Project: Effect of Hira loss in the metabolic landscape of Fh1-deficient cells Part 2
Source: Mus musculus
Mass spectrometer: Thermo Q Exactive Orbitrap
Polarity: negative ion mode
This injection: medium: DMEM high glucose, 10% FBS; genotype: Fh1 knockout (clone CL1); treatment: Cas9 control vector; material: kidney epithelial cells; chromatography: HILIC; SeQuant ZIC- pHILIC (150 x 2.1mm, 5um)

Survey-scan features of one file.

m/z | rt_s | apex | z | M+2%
187.097 | 94 | 1.2e5 | - | -
128.072 | 94 | 1.1e5 | - | -
259.119 | 94 | 1.1e5 | - | -
328.155 | 94 | 1.0e5 | - | -
275.104 | 94 | 1.0e5 | - | -
231.087 | 94 | 1.0e5 | - | -
344.183 | 94 | 9.8e4 | - | -
245.103 | 94 | 9.3e4 | - | -
181.062 | 94 | 8.5e4 | - | -
211.061 | 94 | 8.3e4 | - | -
156.067 | 95 | 3.9e5 | - | -
201.077 | 95 | 3.0e5 | - | -
153.072 | 95 | 2.9e5 | - | -
306.077 | 95 | 2.2e5 | - | -
187.061 | 95 | 2.0e5 | - | -
170.082 | 95 | 2.0e5 | - | -
281.059 | 95 | 1.9e5 | - | -
199.061 | 95 | 1.8e5 | - | -
243.088 | 95 | 1.6e5 | - | -
229.072 | 95 | 1.5e5 | - | -
105.038 | 95 | 1.1e5 | - | -
219.081 | 95 | 1.0e5 | - | -
149.061 | 95 | 9.9e4 | - | -
136.071 | 95 | 9.4e4 | - | -
217.108 | 95 | 8.7e4 | - | -
85.030 | 96 | 5.8e5 | - | -
394.170 | 96 | 5.3e5 | 1 | -
217.119 | 96 | 5.0e5 | - | -
205.064 | 96 | 4.3e5 | - | -
184.061 | 96 | 4.0e5 | 1 | -
310.130 | 96 | 3.9e5 | 1 | -
366.166 | 96 | 3.0e5 | - | -
187.109 | 96 | 2.5e5 | - | -
329.125 | 96 | 1.3e5 | - | -
215.056 | 96 | 1.3e5 | - | -
311.114 | 96 | 1.3e5 | - | -
267.065 | 96 | 1.2e5 | - | -
136.040 | 96 | 8.2e4 | - | -
140.072 | 97 | 8.0e5 | - | -
187.007 | 97 | 6.4e5 | - | -
84.009 | 97 | 6.1e5 | - | -
183.053 | 97 | 5.3e5 | - | -
176.039 | 97 | 4.2e5 | - | -
147.030 | 97 | 2.6e5 | - | -
244.119 | 97 | 2.6e5 | - | -
372.126 | 97 | 1.9e5 | - | -
201.088 | 97 | 1.7e5 | - | -
189.077 | 97 | 1.6e5 | - | -
242.104 | 97 | 1.5e5 | - | -
138.086 | 97 | 1.3e5 | - | -
173.046 | 97 | 1.2e5 | - | -
112.986 | 97 | 1.1e5 | - | -
219.185 | 97 | 9.7e4 | - | -
165.019 | 99 | 3.1e5 | - | -
74.991 | 99 | 2.2e5 | - | -
401.187 | 99 | 1.4e5 | - | -
245.057 | 99 | 9.5e4 | - | -
244.130 | 99 | 8.5e4 | - | -
146.028 | 100 | 1.8e5 | - | -
424.176 | 100 | 1.5e5 | - | -
94.993 | 100 | 1.1e5 | - | -
185.046 | 100 | 8.5e4 | - | -
436.231 | 100 | 8.2e4 | - | -
100.023 | 101 | 3.8e5 | - | -
146.082 | 101 | 2.5e5 | - | -
456.236 | 101 | 2.3e5 | 1 | -
298.030 | 101 | 1.8e5 | - | -
300.028 | 101 | 1.7e5 | - | -
170.102 | 101 | 1.3e5 | - | -
316.081 | 101 | 1.2e5 | - | -
174.023 | 101 | 1.1e5 | - | -
254.080 | 101 | 1.0e5 | - | -
140.072 | 102 | 5.5e5 | - | -
144.012 | 102 | 2.5e5 | - | -
429.192 | 102 | 1.9e5 | - | -
240.085 | 104 | 2.6e5 | - | -
88.040 | 104 | 2.3e5 | - | -
564.137 | 104 | 1.5e5 | 1 | -
90.971 | 104 | 1.1e5 | - | -
262.067 | 104 | 9.0e4 | - | -
114.056 | 105 | 1.0e5 | - | -
196.073 | 105 | 9.0e4 | - | -
252.088 | 105 | 8.3e4 | - | -
192.034 | 108 | 2.1e5 | - | -
375.031 | 108 | 1.3e5 | - | -
101.024 | 109 | 2.7e5 | - | -
162.023 | 109 | 1.6e5 | - | -
144.067 | 109 | 1.6e5 | - | -
203.002 | 109 | 8.6e4 | - | -
128.035 | 110 | 1.0e6 | - | -
308.058 | 110 | 2.1e5 | - | -
102.056 | 111 | 4.4e5 | - | -
355.098 | 111 | 1.8e5 | - | -
286.013 | 111 | 1.1e5 | - | -
203.104 | 111 | 9.9e4 | - | -
73.030 | 113 | 8.0e5 | - | -
170.997 | 113 | 6.9e5 | - | -
130.051 | 113 | 2.6e5 | - | -
164.035 | 113 | 2.0e5 | - | -
216.088 | 113 | 1.0e5 | - | -
190.072 | 114 | 7.0e5 | 1 | -
206.047 | 114 | 4.2e5 | - | -
160.062 | 114 | 2.0e5 | - | -
154.037 | 114 | 1.7e5 | - | -
146.046 | 114 | 1.5e5 | - | -
166.957 | 114 | 9.5e4 | - | -
109.041 | 114 | 8.9e4 | - | -
377.143 | 115 | 2.4e5 | - | -
250.037 | 115 | 2.3e5 | - | -
290.030 | 115 | 1.3e5 | - | -
101.024 | 116 | 2.9e5 | - | -
76.012 | 119 | 1.1e6 | - | -
75.006 | 119 | 3.2e5 | - | -
75.002 | 119 | 2.3e5 | - | -
393.229 | 120 | 1.2e5 | - | -
103.015 | 120 | 9.2e4 | - | -
215.047 | 121 | 8.2e4 | - | -
78.919 | 123 | 1.0e5 | - | -
219.187 | 123 | 1.0e5 | - | -
188.939 | 123 | 8.9e4 | - | -
75.006 | 124 | 6.2e5 | - | -
132.013 | 124 | 1.9e5 | - | -
272.019 | 124 | 1.8e5 | - | -
75.026 | 124 | 1.6e5 | - | -
312.012 | 124 | 1.5e5 | - | -
75.015 | 125 | 2.9e5 | - | -
162.960 | 125 | 1.2e5 | - | -
77.013 | 126 | 6.5e5 | - | -
377.983 | 128 | 9.2e4 | - | -
180.067 | 128 | 8.9e4 | - | -
87.009 | 129 | 4.6e5 | - | -
172.958 | 129 | 1.3e5 | - | -
124.040 | 129 | 9.0e4 | - | -
227.072 | 129 | 8.6e4 | - | -
75.007 | 130 | 7.2e5 | - | -
75.015 | 130 | 3.4e5 | - | -
75.003 | 130 | 2.8e5 | - | -
112.999 | 130 | 1.2e5 | - | -
219.164 | 130 | 1.1e5 | - | -
228.932 | 130 | 1.0e5 | - | -
105.038 | 130 | 8.2e4 | - | -
73.030 | 131 | 9.0e5 | - | -
98.025 | 131 | 7.2e5 | - | -
75.027 | 131 | 2.2e5 | - | -
108.996 | 133 | 8.8e4 | - | -
128.035 | 134 | 1.0e6 | - | -
95.980 | 134 | 8.6e4 | - | -
103.999 | 135 | 5.4e5 | - | -
115.004 | 135 | 1.4e5 | - | -
191.129 | 135 | 1.2e5 | - | -
132.924 | 135 | 9.7e4 | - | -
123.045 | 135 | 8.3e4 | - | -
98.949 | 138 | 2.8e5 | - | -
244.171 | 138 | 1.4e5 | - | -
172.991 | 138 | 1.2e5 | - | -
100.946 | 138 | 1.1e5 | - | -
75.016 | 139 | 2.1e5 | - | -
75.027 | 139 | 1.5e5 | - | -
219.164 | 139 | 1.2e5 | - | -
75.002 | 140 | 3.4e5 | - | -
75.016 | 140 | 3.0e5 | - | -
74.991 | 140 | 2.8e5 | - | -
393.229 | 140 | 8.5e4 | - | -
429.184 | 140 | 8.3e4 | - | -
128.035 | 142 | 9.7e5 | - | -
282.252 | 142 | 1.2e5 | - | -
74.998 | 142 | 9.4e4 | - | -
139.023 | 142 | 9.3e4 | - | -
251.149 | 142 | 8.7e4 | - | -
188.986 | 143 | 6.1e5 | - | -
284.268 | 143 | 1.3e5 | - | -
75.013 | 144 | 1.4e5 | - | -
286.138 | 144 | 1.2e5 | - | -
149.044 | 144 | 8.7e4 | - | -
281.249 | 145 | 5.8e5 | - | -
83.025 | 145 | 2.6e5 | - | -
106.041 | 145 | 2.1e5 | - | -
294.180 | 145 | 1.7e5 | - | -
109.041 | 145 | 1.3e5 | - | -
95.025 | 145 | 9.1e4 | - | -
128.035 | 147 | 1.0e6 | - | -
241.145 | 147 | 2.8e5 | - | -
444.199 | 147 | 1.2e5 | 1 | -
221.150 | 147 | 1.0e5 | - | -
844.572 | 147 | 9.3e4 | - | -
279.233 | 147 | 8.8e4 | - | -
115.921 | 147 | 8.6e4 | - | -
262.145 | 149 | 1.2e5 | - | -
194.082 | 149 | 8.3e4 | - | -
73.030 | 150 | 8.8e5 | - | -
821.576 | 150 | 1.9e5 | 1 | -
240.144 | 150 | 1.7e5 | - | -
847.591 | 150 | 1.3e5 | - | -
303.145 | 150 | 1.1e5 | - | -
80.012 | 150 | 1.0e5 | - | -
211.061 | 150 | 9.5e4 | - | -
293.176 | 152 | 8.5e5 | - | -
285.135 | 152 | 6.8e5 | - | -
307.167 | 152 | 1.7e5 | - | -
235.122 | 152 | 1.6e5 | - | -
